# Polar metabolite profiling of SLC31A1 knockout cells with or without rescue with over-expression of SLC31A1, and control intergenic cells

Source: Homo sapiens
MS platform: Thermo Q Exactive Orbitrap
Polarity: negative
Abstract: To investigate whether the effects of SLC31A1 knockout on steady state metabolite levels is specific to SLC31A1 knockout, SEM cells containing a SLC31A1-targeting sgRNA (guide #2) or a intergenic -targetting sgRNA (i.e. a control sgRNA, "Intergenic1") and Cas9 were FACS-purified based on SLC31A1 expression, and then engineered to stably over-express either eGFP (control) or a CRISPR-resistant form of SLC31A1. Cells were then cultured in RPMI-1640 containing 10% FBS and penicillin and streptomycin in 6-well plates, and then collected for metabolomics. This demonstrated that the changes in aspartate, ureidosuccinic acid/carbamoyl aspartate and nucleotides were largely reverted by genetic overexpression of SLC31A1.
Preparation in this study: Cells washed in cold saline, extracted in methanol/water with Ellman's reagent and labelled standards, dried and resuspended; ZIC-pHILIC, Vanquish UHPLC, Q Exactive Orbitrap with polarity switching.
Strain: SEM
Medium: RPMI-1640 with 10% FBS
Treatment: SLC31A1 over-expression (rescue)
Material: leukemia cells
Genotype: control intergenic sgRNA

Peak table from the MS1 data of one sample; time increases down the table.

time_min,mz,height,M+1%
16.11,257.981,7.5e5,19
16.16,105.019,5.3e5,-
16.19,367.972,1.1e6,-
16.21,261.966,1.0e6,9
16.21,172.958,3.2e6,-
16.24,95.980,1.9e6,-
16.24,94.993,4.9e5,-
16.27,116.928,1.7e6,-
16.32,138.020,1.9e6,-
16.32,135.945,1.7e6,-
16.32,137.940,5.9e5,-
16.38,172.958,3.5e6,-
16.38,95.980,1.9e6,-
16.43,153.997,3.5e6,-
16.51,128.035,2.4e6,-
16.62,336.898,7.7e5,-
16.65,135.945,1.4e6,-
16.65,105.019,5.3e5,-
16.79,138.020,1.8e6,-
16.79,94.993,5.0e5,-
16.81,95.980,1.8e6,-
16.84,116.928,1.9e6,-
16.84,105.019,5.2e5,-
17.00,591.944,1.2e6,25
17.00,396.960,4.4e6,-
17.06,95.980,1.7e6,-
17.06,397.963,7.4e5,-
17.09,172.958,3.5e6,-
17.09,116.928,1.9e6,-
17.09,494.890,4.9e5,-
17.11,105.019,5.5e5,-
17.17,94.993,5.6e5,-
17.19,350.975,1.4e6,18
17.19,394.978,6.0e5,-
17.19,328.925,5.5e5,-
17.21,306.985,3.5e6,13
17.25,128.035,2.1e6,-
17.30,95.980,1.7e6,-
17.36,135.030,5.6e5,-
17.36,242.978,5.0e5,-
17.38,172.958,4.4e6,-
17.44,406.902,1.5e6,-
17.44,394.980,9.3e5,-
17.44,94.993,5.1e5,-
17.47,270.889,7.0e5,-
17.47,105.019,5.7e5,-
17.49,138.020,1.6e6,-
17.49,95.980,1.6e6,-
17.58,274.880,1.3e6,-
17.60,105.019,5.7e5,-
17.66,172.958,4.4e6,-
17.66,484.880,7.0e5,27
17.68,128.035,2.1e6,-
17.68,351.860,7.4e5,-
17.68,428.838,5.4e5,-
17.71,95.980,1.5e6,-
17.74,350.861,2.9e6,-
17.77,273.883,2.7e6,7
17.90,172.958,4.2e6,-
17.90,426.937,1.4e6,16
18.01,94.993,5.2e5,-
18.04,195.906,4.2e6,-
18.04,128.035,2.0e6,-
18.04,192.911,1.4e6,-
18.04,196.903,1.1e6,-
18.04,105.019,5.3e5,-
18.07,172.958,4.2e6,-
18.23,172.958,4.3e6,-
18.48,105.019,5.0e5,-
18.53,172.958,4.1e6,-
18.53,138.020,1.5e6,-
18.53,96.977,8.6e5,-
18.56,128.035,2.0e6,-
18.64,128.035,1.9e6,-
18.72,105.019,6.7e5,-
18.83,105.019,6.5e5,-
18.86,275.013,2.2e6,-
18.86,94.993,5.5e5,-
18.91,313.931,1.6e6,-
18.91,235.953,1.1e6,-
18.97,116.928,4.1e6,-
18.97,362.993,2.4e6,16
18.97,105.019,7.2e5,-
19.08,172.958,4.3e6,-
19.19,153.997,3.7e6,-
19.19,128.035,1.8e6,-
19.30,105.019,5.8e5,-
19.32,96.977,7.4e5,-
19.38,94.993,6.3e5,-
19.43,146.966,3.6e6,-
19.46,128.035,1.8e6,-
19.46,257.981,7.6e5,11
19.51,140.978,3.1e6,-
19.51,101.981,6.5e5,-
19.60,96.988,3.6e6,-
19.62,162.952,8.1e5,-
19.70,162.953,1.2e6,-
19.70,228.922,1.0e6,-
19.70,82.975,4.9e5,-
19.73,228.943,1.2e6,-
